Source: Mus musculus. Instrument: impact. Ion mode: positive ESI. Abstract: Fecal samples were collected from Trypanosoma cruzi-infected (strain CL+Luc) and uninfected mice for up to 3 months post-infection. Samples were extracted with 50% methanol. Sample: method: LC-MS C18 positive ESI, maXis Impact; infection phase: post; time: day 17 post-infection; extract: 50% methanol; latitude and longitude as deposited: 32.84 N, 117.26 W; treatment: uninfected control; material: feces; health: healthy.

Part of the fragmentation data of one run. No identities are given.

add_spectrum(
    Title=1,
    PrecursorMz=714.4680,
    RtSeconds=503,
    ions={87.048: 1, 99.087: 1, 103.045: 2, 108.091: 1, 115.080: 1, 117.096: 7, 147.070: 1, 157.109: 2, 172.093: 1, 175.136: 3, 186.129: 2, 205.111: 1, 233.180: 2, 255.162: 1, 303.145: 1, 313.202: 2, 331.209: 1, 361.189: 2, 371.245: 1, 389.253: 3, 419.232: 2, 447.294: 2, 477.267: 2, 505.340: 1, 535.312: 2, 536.316: 1, 563.375: 1, 593.354: 2, 621.427: 1, 651.394: 2, 652.392: 1, 685.459: 1, 685.958: 1, 709.435: 3, 710.441: 1, 714.467: 100}
)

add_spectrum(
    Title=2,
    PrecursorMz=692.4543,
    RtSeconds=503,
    ions={87.051: 1, 99.086: 1, 103.044: 2, 115.082: 2, 117.097: 4, 157.109: 1, 157.125: 2, 161.087: 1, 175.138: 3, 179.105: 1, 186.129: 2, 233.180: 1, 255.160: 1, 291.222: 1, 313.202: 1, 317.156: 1, 331.212: 1, 371.236: 1, 375.203: 2, 389.255: 3, 433.243: 2, 434.244: 1, 447.296: 2, 491.284: 3, 505.336: 1, 549.327: 2, 550.325: 1, 563.379: 1, 603.408: 1, 607.372: 3, 663.452: 1, 663.955: 1, 665.410: 2, 666.421: 1, 689.450: 1, 692.454: 100}
)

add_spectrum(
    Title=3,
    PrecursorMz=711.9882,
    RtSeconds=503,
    ions={87.048: 14, 99.086: 14, 103.045: 30, 108.091: 25, 115.081: 22, 117.096: 100, 157.109: 32, 157.125: 28, 175.138: 67, 186.132: 24, 205.113: 21, 215.148: 18, 233.178: 23, 291.224: 14, 313.203: 23, 331.209: 19, 361.188: 30, 371.246: 15, 389.251: 22, 419.227: 36, 447.295: 30, 477.270: 30, 505.338: 18, 535.314: 16, 563.382: 23, 593.348: 36, 594.354: 17, 651.395: 32, 685.459: 16, 685.966: 24, 708.478: 57, 708.794: 40, 708.986: 28, 709.131: 16, 709.450: 51, 710.443: 30}
)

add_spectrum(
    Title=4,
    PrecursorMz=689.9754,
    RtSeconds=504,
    ions={81.038: 13, 87.051: 26, 99.086: 37, 103.044: 40, 108.092: 13, 115.080: 14, 117.096: 100, 157.111: 25, 159.143: 12, 161.085: 21, 175.138: 74, 186.129: 27, 208.122: 12, 233.178: 35, 291.219: 14, 313.203: 19, 317.163: 19, 331.213: 18, 375.201: 23, 389.254: 24, 433.244: 47, 447.294: 23, 491.285: 35, 505.334: 24, 549.326: 39, 563.380: 16, 607.368: 38, 608.373: 16, 630.078: 17, 630.417: 23, 663.454: 33, 663.955: 18, 665.409: 32, 666.417: 21, 686.466: 25, 687.461: 16}
)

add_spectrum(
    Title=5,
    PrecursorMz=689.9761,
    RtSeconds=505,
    ions={81.037: 12, 99.086: 25, 103.044: 48, 108.091: 25, 115.082: 30, 117.096: 74, 137.111: 18, 157.110: 46, 161.085: 16, 175.139: 100, 179.105: 22, 186.129: 31, 233.179: 41, 291.223: 23, 313.203: 34, 331.210: 21, 375.200: 35, 389.253: 37, 433.245: 50, 434.250: 12, 447.295: 34, 491.282: 48, 492.286: 15, 505.341: 13, 549.323: 40, 563.384: 16, 607.369: 41, 619.406: 12, 630.078: 14, 663.456: 27, 663.946: 12, 665.408: 50, 666.411: 27, 686.466: 33, 686.965: 21}
)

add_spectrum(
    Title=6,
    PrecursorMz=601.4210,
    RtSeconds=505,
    ions={79.071: 19, 87.051: 21, 89.066: 18, 99.086: 22, 115.079: 26, 117.096: 72, 133.090: 39, 157.125: 20, 175.138: 58, 177.119: 26, 197.120: 17, 313.203: 38, 331.211: 33, 371.240: 28, 389.254: 89, 426.254: 19, 429.282: 27, 447.295: 100, 448.306: 20, 487.325: 17, 505.338: 72, 542.338: 20, 545.367: 20, 561.355: 22, 563.378: 38, 597.348: 28, 598.701: 28, 599.421: 36, 599.697: 22}
)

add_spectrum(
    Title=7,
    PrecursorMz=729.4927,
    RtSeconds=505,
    ions={87.050: 4, 89.066: 2, 99.086: 3, 101.100: 2, 108.091: 2, 117.096: 8, 118.101: 2, 131.075: 4, 137.112: 2, 157.109: 4, 157.126: 3, 175.138: 6, 177.120: 2, 186.128: 2, 233.179: 3, 306.283: 9, 313.200: 3, 389.254: 2, 391.234: 3, 429.275: 2, 447.291: 4, 449.276: 4, 505.335: 2, 507.314: 3, 563.374: 2, 565.357: 3, 623.398: 4, 681.439: 4, 682.454: 2, 692.456: 2, 692.958: 2, 695.421: 2, 725.957: 4, 726.455: 2, 726.976: 2, 729.490: 100}
)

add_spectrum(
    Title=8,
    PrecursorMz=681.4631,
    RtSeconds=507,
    ions={99.086: 14, 103.046: 31, 108.092: 13, 115.080: 21, 117.096: 47, 131.076: 9, 133.092: 15, 161.086: 10, 175.137: 26, 233.179: 15, 313.204: 17, 375.200: 17, 389.238: 9, 393.219: 9, 433.239: 8, 447.292: 12, 491.289: 18, 535.341: 11, 549.328: 18, 593.395: 9, 607.367: 14, 620.080: 12, 620.419: 17, 620.753: 9, 621.079: 9, 625.399: 8, 665.411: 18, 677.930: 15, 678.063: 13, 678.436: 29, 678.782: 10, 678.932: 14, 679.439: 96, 679.773: 100}
)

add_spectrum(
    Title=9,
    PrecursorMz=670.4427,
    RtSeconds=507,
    ions={81.038: 1, 87.051: 1, 99.085: 2, 117.059: 1, 117.095: 6, 133.088: 1, 157.107: 2, 157.128: 1, 175.102: 1, 175.137: 6, 186.127: 1, 233.178: 3, 255.160: 1, 313.202: 1, 331.176: 1, 331.214: 1, 389.222: 2, 389.252: 3, 447.258: 3, 447.296: 2, 448.298: 1, 487.322: 1, 505.299: 2, 505.339: 2, 563.343: 2, 621.382: 3, 622.400: 1, 641.434: 1, 641.941: 2, 667.416: 1, 668.764: 1, 670.440: 100}
)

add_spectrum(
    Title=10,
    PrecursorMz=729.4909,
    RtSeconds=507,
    ions={87.052: 2, 99.088: 2, 108.091: 2, 115.080: 4, 117.096: 9, 131.077: 4, 133.091: 1, 157.108: 2, 157.127: 2, 175.138: 7, 177.116: 2, 186.130: 5, 215.151: 2, 233.180: 3, 235.161: 2, 306.283: 12, 313.204: 2, 333.193: 3, 389.254: 2, 391.234: 2, 447.292: 4, 449.269: 1, 505.330: 3, 507.308: 2, 565.359: 3, 623.399: 2, 668.781: 2, 679.458: 1, 681.445: 3, 692.455: 1, 692.959: 2, 725.970: 2, 726.445: 2, 726.964: 2, 727.458: 2, 729.491: 100}
)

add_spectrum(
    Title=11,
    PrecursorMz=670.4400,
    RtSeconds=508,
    ions={81.036: 1, 99.084: 1, 115.082: 1, 117.059: 3, 117.096: 4, 118.098: 1, 133.093: 1, 157.108: 2, 175.101: 1, 175.138: 4, 186.129: 1, 233.141: 1, 233.177: 2, 255.161: 1, 273.175: 1, 313.164: 1, 313.198: 2, 331.180: 2, 371.240: 1, 389.216: 3, 389.249: 3, 429.280: 1, 447.260: 4, 448.259: 1, 505.301: 2, 506.329: 1, 563.341: 3, 603.412: 1, 621.386: 2, 641.439: 5, 641.942: 2, 670.440: 100}
)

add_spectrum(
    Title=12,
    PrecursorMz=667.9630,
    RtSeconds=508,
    ions={81.035: 13, 99.086: 16, 115.079: 20, 117.061: 27, 117.096: 54, 118.098: 14, 133.091: 11, 157.109: 21, 157.128: 17, 175.102: 24, 175.136: 56, 186.127: 11, 233.177: 31, 313.204: 16, 331.174: 15, 331.213: 16, 389.218: 32, 389.252: 38, 447.258: 28, 505.303: 33, 563.343: 27, 606.077: 13, 621.387: 27, 622.393: 21, 641.438: 61, 641.942: 40, 664.457: 20, 664.764: 82, 665.097: 100, 665.431: 59, 665.771: 31}
)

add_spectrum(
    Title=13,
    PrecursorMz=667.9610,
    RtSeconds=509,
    ions={87.049: 9, 99.086: 26, 115.081: 16, 117.060: 36, 117.096: 45, 157.108: 11, 157.126: 10, 175.100: 9, 175.138: 34, 186.106: 11, 186.126: 8, 233.175: 19, 255.161: 11, 313.202: 15, 331.176: 9, 331.212: 9, 389.218: 22, 389.250: 28, 447.255: 18, 447.292: 22, 505.303: 20, 506.310: 9, 563.345: 26, 610.073: 9, 610.402: 10, 621.384: 22, 622.388: 10, 641.437: 35, 641.938: 25, 664.449: 17, 664.764: 87, 664.959: 8, 665.097: 100, 665.431: 52, 665.768: 27, 666.102: 12}
)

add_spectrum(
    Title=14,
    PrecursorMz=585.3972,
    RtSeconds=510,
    ions={89.065: 30, 99.087: 43, 117.096: 74, 118.099: 30, 133.090: 35, 145.092: 34, 175.137: 27, 177.118: 47, 313.201: 34, 331.212: 64, 371.242: 31, 375.221: 50, 389.256: 100, 404.246: 44, 433.761: 28, 437.234: 33, 447.295: 49, 448.296: 40, 462.283: 50, 495.278: 41, 505.339: 34, 506.343: 36, 553.320: 57, 563.382: 42, 582.044: 27, 583.364: 29, 583.396: 33}
)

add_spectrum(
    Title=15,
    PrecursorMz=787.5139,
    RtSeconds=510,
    ions={87.050: 2, 99.085: 3, 101.102: 1, 103.045: 3, 108.092: 2, 115.081: 1, 117.096: 7, 133.091: 2, 157.108: 2, 157.126: 3, 158.078: 1, 175.137: 7, 186.129: 5, 215.149: 1, 233.178: 3, 313.201: 2, 331.216: 2, 333.155: 2, 371.246: 1, 389.256: 3, 391.196: 4, 447.295: 4, 449.236: 2, 505.336: 3, 507.278: 2, 563.375: 1, 565.319: 3, 621.425: 2, 623.366: 2, 624.365: 1, 681.403: 3, 739.441: 3, 740.444: 1, 759.007: 1, 785.539: 1, 787.512: 100}
)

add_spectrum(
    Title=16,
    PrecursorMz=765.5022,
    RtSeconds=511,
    ions={99.086: 2, 101.102: 1, 103.045: 2, 108.090: 1, 115.081: 1, 117.096: 10, 133.091: 1, 157.109: 2, 157.128: 3, 163.103: 1, 175.137: 6, 186.130: 4, 215.152: 2, 233.179: 2, 255.157: 1, 291.225: 1, 313.201: 2, 331.211: 2, 347.175: 1, 371.243: 1, 389.253: 4, 405.213: 3, 429.280: 2, 447.298: 3, 463.251: 2, 505.335: 2, 521.292: 2, 563.383: 2, 579.335: 2, 621.417: 1, 637.381: 2, 679.472: 1, 695.417: 4, 753.461: 4, 754.465: 1, 765.500: 100}
)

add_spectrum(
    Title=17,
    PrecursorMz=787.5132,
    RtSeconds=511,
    ions={87.050: 3, 99.087: 3, 101.101: 1, 103.043: 1, 108.091: 1, 115.080: 2, 117.096: 10, 133.092: 2, 157.108: 4, 157.125: 3, 158.079: 2, 175.137: 7, 177.119: 1, 186.129: 5, 215.149: 2, 233.181: 4, 255.160: 1, 291.220: 1, 313.200: 2, 331.213: 2, 333.155: 2, 371.243: 2, 389.254: 4, 391.192: 2, 447.292: 4, 449.236: 3, 505.330: 2, 507.279: 2, 563.383: 2, 565.320: 3, 621.422: 2, 623.363: 3, 681.405: 4, 739.446: 4, 740.441: 2, 787.514: 100}
)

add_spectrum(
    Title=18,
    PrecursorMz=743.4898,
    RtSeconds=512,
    ions={81.037: 1, 87.050: 2, 99.085: 3, 103.045: 2, 108.092: 1, 115.079: 1, 117.096: 7, 147.068: 2, 157.110: 3, 157.126: 4, 172.095: 1, 175.138: 8, 186.128: 3, 215.151: 1, 233.179: 4, 313.204: 2, 331.214: 3, 361.188: 2, 371.243: 2, 389.254: 4, 419.224: 2, 447.295: 3, 477.269: 3, 478.272: 1, 505.338: 3, 506.340: 1, 535.312: 2, 563.384: 3, 593.351: 3, 594.362: 1, 621.416: 1, 651.397: 4, 709.436: 4, 743.487: 100}
)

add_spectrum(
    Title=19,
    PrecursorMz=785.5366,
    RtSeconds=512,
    ions={87.051: 20, 99.085: 21, 103.044: 20, 108.092: 17, 115.081: 23, 117.096: 100, 133.091: 15, 157.104: 13, 157.127: 24, 158.079: 24, 175.137: 70, 186.128: 39, 215.161: 13, 233.179: 43, 291.221: 11, 313.200: 13, 331.212: 18, 333.156: 12, 371.248: 15, 389.253: 37, 391.198: 13, 404.162: 10, 447.290: 31, 449.237: 17, 505.334: 27, 507.275: 20, 563.372: 16, 565.325: 26, 621.422: 10, 623.362: 21, 681.406: 28, 682.408: 10, 739.441: 31, 781.530: 41, 782.028: 48, 782.528: 30}
)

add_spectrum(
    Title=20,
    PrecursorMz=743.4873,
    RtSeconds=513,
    ions={81.039: 2, 87.049: 1, 99.086: 2, 103.044: 3, 108.092: 1, 115.080: 2, 117.096: 6, 147.071: 2, 157.109: 3, 157.127: 3, 172.096: 1, 175.137: 6, 186.127: 3, 205.111: 1, 215.151: 1, 233.179: 3, 313.202: 2, 331.216: 2, 361.187: 2, 371.244: 1, 389.254: 5, 419.227: 2, 447.294: 3, 477.271: 2, 505.337: 2, 535.314: 2, 563.377: 2, 593.354: 4, 621.417: 1, 651.396: 3, 652.397: 2, 709.436: 4, 710.435: 2, 714.479: 1, 737.501: 1, 743.487: 100}
)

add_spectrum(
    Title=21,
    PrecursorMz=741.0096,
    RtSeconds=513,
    ions={87.050: 16, 99.086: 25, 103.044: 29, 108.090: 15, 115.080: 18, 117.096: 100, 147.071: 16, 157.110: 24, 157.126: 37, 172.095: 14, 175.138: 77, 186.128: 39, 205.112: 21, 215.149: 19, 233.179: 46, 291.218: 12, 313.204: 22, 331.214: 19, 361.183: 18, 389.253: 37, 419.226: 30, 447.295: 33, 448.301: 14, 477.269: 24, 505.336: 30, 525.354: 14, 535.313: 22, 563.378: 17, 593.350: 21, 594.353: 12, 621.419: 13, 651.396: 24, 679.456: 17, 709.434: 35, 737.501: 25, 738.000: 16}
)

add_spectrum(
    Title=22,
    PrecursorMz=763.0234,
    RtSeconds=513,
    ions={87.049: 19, 99.086: 22, 103.045: 40, 115.081: 27, 117.096: 100, 118.100: 13, 157.112: 31, 157.126: 47, 163.101: 12, 165.087: 14, 175.138: 81, 186.129: 26, 233.180: 35, 291.220: 14, 313.203: 24, 331.210: 29, 347.171: 20, 371.247: 13, 389.254: 41, 405.210: 24, 447.294: 35, 463.256: 20, 505.334: 21, 521.297: 26, 563.372: 19, 579.336: 29, 621.423: 17, 637.381: 37, 695.421: 37, 737.009: 13, 753.463: 29, 754.472: 17, 759.014: 35, 759.513: 74, 760.020: 45, 760.522: 14}
)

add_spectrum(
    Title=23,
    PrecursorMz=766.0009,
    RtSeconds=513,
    ions={99.085: 3, 103.044: 3, 108.093: 1, 115.080: 2, 117.096: 11, 157.109: 4, 157.127: 3, 165.088: 1, 175.137: 5, 177.122: 1, 186.129: 2, 215.153: 2, 233.178: 4, 244.169: 1, 249.139: 1, 291.225: 1, 313.204: 2, 331.214: 2, 347.170: 2, 371.242: 2, 389.253: 5, 405.213: 3, 447.296: 4, 463.260: 3, 505.335: 3, 521.296: 2, 579.339: 3, 637.378: 3, 695.418: 4, 696.428: 2, 736.499: 2, 737.502: 2, 753.464: 3, 754.462: 1, 764.197: 2, 766.003: 100}
)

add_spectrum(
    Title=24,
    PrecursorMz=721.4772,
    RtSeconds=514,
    ions={87.049: 1, 99.086: 1, 103.044: 3, 108.091: 1, 115.081: 2, 117.096: 6, 133.091: 1, 157.109: 2, 157.127: 2, 161.088: 1, 175.138: 5, 179.104: 1, 186.129: 3, 197.118: 1, 215.171: 1, 233.179: 2, 255.165: 1, 313.201: 1, 331.214: 1, 371.244: 2, 375.200: 2, 389.253: 3, 433.241: 2, 447.293: 2, 491.284: 3, 492.289: 1, 505.336: 2, 549.330: 3, 563.372: 1, 607.370: 2, 608.378: 1, 665.408: 3, 692.474: 1, 718.457: 2, 718.795: 1, 721.475: 100}
)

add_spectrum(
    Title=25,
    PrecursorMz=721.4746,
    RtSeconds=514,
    ions={87.051: 2, 99.086: 2, 103.045: 2, 108.093: 1, 115.080: 2, 117.096: 6, 157.110: 2, 157.125: 2, 161.085: 1, 175.137: 5, 179.102: 1, 186.129: 3, 233.177: 3, 313.203: 2, 331.213: 2, 371.238: 1, 375.201: 2, 389.255: 3, 390.256: 1, 433.245: 3, 434.251: 1, 447.295: 3, 491.286: 2, 505.332: 2, 549.328: 3, 550.329: 1, 563.375: 1, 607.367: 2, 608.372: 1, 665.407: 2, 666.415: 1, 692.476: 1, 692.974: 1, 718.456: 1, 718.786: 1, 721.473: 100}
)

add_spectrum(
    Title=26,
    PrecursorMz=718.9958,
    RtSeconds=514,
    ions={87.050: 21, 99.085: 36, 103.045: 43, 108.092: 32, 115.080: 34, 117.097: 100, 157.108: 19, 157.128: 38, 161.085: 19, 175.138: 86, 186.130: 37, 219.126: 12, 233.179: 53, 291.222: 14, 313.203: 30, 331.211: 17, 371.240: 17, 375.196: 25, 389.252: 44, 433.244: 37, 434.245: 14, 447.294: 46, 491.279: 38, 505.335: 30, 549.323: 26, 563.375: 16, 607.364: 28, 608.373: 19, 621.422: 12, 661.447: 15, 665.410: 40, 666.411: 14, 692.473: 28, 692.970: 13, 715.469: 19, 715.974: 13}
)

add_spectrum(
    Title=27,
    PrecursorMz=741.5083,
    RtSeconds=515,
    ions={87.050: 15, 99.086: 18, 103.045: 32, 108.092: 18, 115.080: 23, 117.096: 100, 137.111: 11, 147.069: 11, 157.124: 34, 175.137: 68, 186.129: 31, 197.119: 11, 205.112: 16, 233.180: 26, 291.219: 13, 313.204: 13, 331.211: 18, 361.187: 22, 371.237: 11, 389.255: 33, 419.231: 30, 447.292: 30, 477.273: 28, 496.332: 12, 505.336: 27, 535.312: 27, 536.309: 11, 563.376: 19, 593.352: 34, 621.421: 12, 651.398: 33, 679.464: 13, 709.438: 26, 714.485: 18, 737.499: 17, 738.495: 14}
)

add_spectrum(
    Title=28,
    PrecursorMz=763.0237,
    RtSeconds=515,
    ions={87.049: 6, 99.087: 9, 103.044: 4, 108.091: 9, 115.078: 7, 117.095: 24, 133.090: 6, 157.127: 9, 165.087: 4, 175.137: 27, 186.128: 6, 233.179: 13, 255.162: 5, 289.131: 4, 291.219: 5, 313.201: 7, 347.174: 7, 389.257: 9, 390.257: 5, 405.214: 6, 447.291: 6, 463.255: 8, 505.336: 6, 521.293: 6, 563.378: 5, 579.346: 6, 637.381: 8, 679.457: 4, 695.418: 7, 703.134: 5, 753.454: 6, 759.016: 23, 759.515: 100, 760.017: 52, 760.519: 16, 761.470: 6}
)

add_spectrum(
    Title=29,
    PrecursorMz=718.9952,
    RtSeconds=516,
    ions={81.038: 8, 87.049: 27, 99.086: 31, 103.044: 26, 115.081: 23, 117.096: 100, 157.110: 28, 157.126: 39, 161.085: 17, 175.138: 47, 179.103: 13, 186.127: 26, 215.149: 10, 219.128: 9, 233.177: 37, 255.158: 14, 291.219: 11, 313.203: 17, 331.211: 19, 375.202: 17, 389.256: 36, 433.245: 23, 447.293: 27, 491.287: 19, 505.333: 21, 549.325: 28, 563.380: 15, 607.370: 32, 608.372: 12, 621.416: 9, 665.413: 27, 666.414: 15, 692.473: 19, 692.973: 16, 715.493: 22, 715.991: 9}
)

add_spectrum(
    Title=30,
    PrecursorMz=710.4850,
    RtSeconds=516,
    ions={87.050: 25, 89.064: 15, 99.086: 45, 103.044: 44, 108.092: 22, 115.081: 27, 117.096: 100, 133.091: 25, 157.109: 17, 157.127: 22, 161.087: 16, 166.095: 20, 175.138: 63, 177.117: 26, 179.103: 18, 188.111: 17, 219.126: 27, 233.176: 24, 371.247: 14, 375.202: 15, 389.255: 23, 433.246: 35, 447.297: 20, 491.286: 30, 549.333: 35, 607.372: 45, 649.426: 27, 649.760: 21, 665.416: 39, 666.414: 16, 706.963: 29, 707.478: 71, 707.978: 51, 708.105: 18, 708.462: 49, 708.784: 22}
)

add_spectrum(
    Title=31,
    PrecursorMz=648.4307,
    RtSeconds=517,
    ions={81.038: 3, 117.096: 16, 118.098: 3, 131.075: 4, 157.127: 7, 166.097: 2, 175.136: 9, 197.117: 3, 233.176: 4, 313.200: 3, 331.217: 6, 337.240: 5, 371.239: 4, 389.252: 10, 403.237: 3, 447.294: 8, 461.282: 3, 505.337: 10, 563.374: 3, 569.322: 3, 577.365: 3, 590.728: 5, 591.061: 4, 591.402: 3, 612.417: 24, 612.917: 16, 613.420: 7, 613.928: 3, 621.418: 4, 645.080: 5, 645.414: 5, 645.473: 10, 646.070: 4, 646.432: 3, 646.469: 4, 648.428: 100}
)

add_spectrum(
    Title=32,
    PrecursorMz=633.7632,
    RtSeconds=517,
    ions={99.085: 19, 115.082: 15, 117.096: 100, 133.090: 15, 157.108: 19, 157.127: 18, 175.138: 59, 176.142: 12, 177.118: 16, 186.129: 15, 233.179: 34, 255.158: 15, 313.202: 28, 331.211: 38, 371.245: 15, 389.254: 79, 390.258: 18, 429.281: 12, 445.282: 15, 447.294: 68, 448.303: 28, 487.326: 13, 505.334: 53, 506.335: 16, 525.291: 13, 563.380: 56, 564.373: 18, 621.418: 43, 622.416: 16, 630.736: 13, 631.403: 17, 631.453: 14}
)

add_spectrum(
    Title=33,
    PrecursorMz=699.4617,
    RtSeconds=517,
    ions={89.066: 2, 99.087: 2, 108.091: 1, 115.081: 2, 117.060: 2, 117.096: 6, 133.091: 2, 144.080: 2, 157.107: 2, 157.127: 2, 175.139: 6, 177.120: 1, 186.130: 2, 233.178: 3, 313.201: 2, 389.222: 2, 389.248: 2, 429.277: 1, 435.258: 1, 447.269: 3, 463.290: 1, 505.303: 3, 505.335: 2, 563.348: 3, 621.382: 2, 639.419: 2, 639.766: 2, 640.091: 1, 670.462: 2, 670.968: 2, 679.423: 2, 680.429: 1, 696.464: 1, 697.097: 1, 697.418: 2, 699.461: 100}
)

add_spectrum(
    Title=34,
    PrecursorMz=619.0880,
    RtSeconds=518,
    ions={87.049: 30, 99.086: 31, 108.091: 18, 115.081: 39, 117.097: 100, 133.091: 38, 144.083: 23, 157.129: 30, 175.138: 63, 233.178: 29, 313.201: 29, 368.205: 19, 389.256: 53, 426.257: 27, 429.281: 21, 447.297: 71, 481.264: 28, 484.303: 18, 505.336: 44, 513.319: 25, 539.299: 29, 540.006: 20, 542.339: 22, 563.379: 51, 564.380: 19, 571.357: 23, 597.347: 45, 598.352: 18, 616.060: 23, 616.392: 28}
)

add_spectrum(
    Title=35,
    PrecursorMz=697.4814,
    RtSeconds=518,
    ions={87.050: 33, 97.071: 12, 99.086: 23, 100.091: 12, 108.091: 21, 115.078: 24, 117.060: 30, 117.096: 100, 133.091: 30, 144.082: 18, 157.128: 33, 175.139: 55, 177.117: 33, 186.128: 30, 233.179: 30, 234.180: 14, 291.224: 17, 313.203: 21, 349.185: 12, 371.238: 20, 389.217: 27, 389.248: 29, 429.280: 12, 447.261: 26, 447.293: 24, 505.317: 24, 506.311: 13, 563.347: 24, 621.383: 28, 623.387: 11, 639.419: 16, 639.756: 21, 640.092: 12, 670.460: 28, 679.420: 15, 695.448: 16}
)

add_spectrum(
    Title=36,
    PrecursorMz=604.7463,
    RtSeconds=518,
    ions={87.050: 20, 89.066: 32, 115.078: 22, 117.097: 99, 133.092: 58, 144.083: 20, 157.111: 30, 157.126: 32, 175.138: 73, 177.119: 23, 313.203: 58, 331.215: 33, 371.247: 40, 389.252: 98, 404.240: 27, 433.269: 39, 437.239: 42, 447.297: 100, 448.297: 24, 462.282: 28, 481.271: 24, 491.296: 26, 495.283: 24, 505.336: 55, 549.849: 20, 553.324: 26, 563.377: 29, 578.370: 19, 579.371: 29, 601.394: 22}
)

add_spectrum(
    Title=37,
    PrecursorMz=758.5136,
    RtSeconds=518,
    ions={87.050: 2, 89.064: 2, 99.088: 2, 115.081: 2, 117.096: 8, 133.091: 2, 157.108: 2, 157.127: 3, 175.136: 6, 177.118: 4, 186.129: 5, 215.152: 2, 233.178: 5, 313.199: 2, 331.212: 3, 333.191: 2, 371.240: 2, 389.253: 3, 391.238: 3, 392.240: 2, 438.286: 1, 447.293: 5, 449.271: 3, 496.336: 2, 505.339: 2, 507.319: 3, 563.376: 2, 565.358: 5, 566.380: 1, 621.419: 2, 623.394: 3, 624.402: 2, 679.456: 2, 681.440: 5, 739.486: 4, 758.512: 100}
)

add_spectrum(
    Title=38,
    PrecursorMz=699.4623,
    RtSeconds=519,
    ions={87.049: 2, 99.086: 2, 115.081: 1, 117.059: 2, 117.096: 7, 133.092: 1, 157.110: 2, 175.138: 3, 186.129: 2, 215.149: 1, 233.178: 1, 255.160: 1, 313.202: 2, 331.179: 1, 331.213: 2, 389.222: 2, 389.253: 3, 390.221: 1, 429.288: 1, 447.263: 3, 447.296: 3, 448.264: 1, 487.330: 1, 505.302: 3, 505.333: 2, 506.311: 1, 563.342: 3, 621.382: 2, 622.390: 1, 639.429: 1, 670.462: 3, 670.961: 2, 679.423: 3, 680.424: 1, 697.418: 1, 699.463: 100}
)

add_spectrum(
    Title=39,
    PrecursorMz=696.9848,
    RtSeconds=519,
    ions={89.066: 16, 99.087: 26, 115.080: 27, 117.060: 42, 117.096: 100, 133.091: 23, 144.082: 14, 157.108: 25, 157.126: 48, 175.100: 23, 175.137: 81, 176.140: 16, 186.129: 42, 233.180: 69, 291.218: 15, 313.205: 13, 331.214: 22, 371.244: 21, 389.218: 56, 389.253: 31, 447.262: 48, 447.295: 44, 487.320: 15, 505.302: 27, 506.312: 17, 563.349: 42, 621.381: 39, 639.433: 15, 670.458: 42, 670.960: 27, 671.469: 16, 679.425: 38, 680.445: 14, 693.476: 17, 693.975: 20, 695.437: 13}
)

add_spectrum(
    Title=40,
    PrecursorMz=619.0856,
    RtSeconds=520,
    ions={87.050: 36, 117.095: 78, 133.091: 58, 175.138: 45, 177.117: 24, 233.177: 24, 255.162: 30, 291.222: 23, 313.201: 35, 319.228: 37, 331.212: 52, 389.253: 100, 390.253: 24, 447.292: 70, 448.294: 25, 455.280: 29, 481.266: 35, 484.299: 32, 505.339: 71, 539.306: 39, 542.337: 30, 563.389: 24, 597.341: 47, 598.353: 26, 615.727: 68, 616.065: 54, 616.387: 23, 617.370: 26}
)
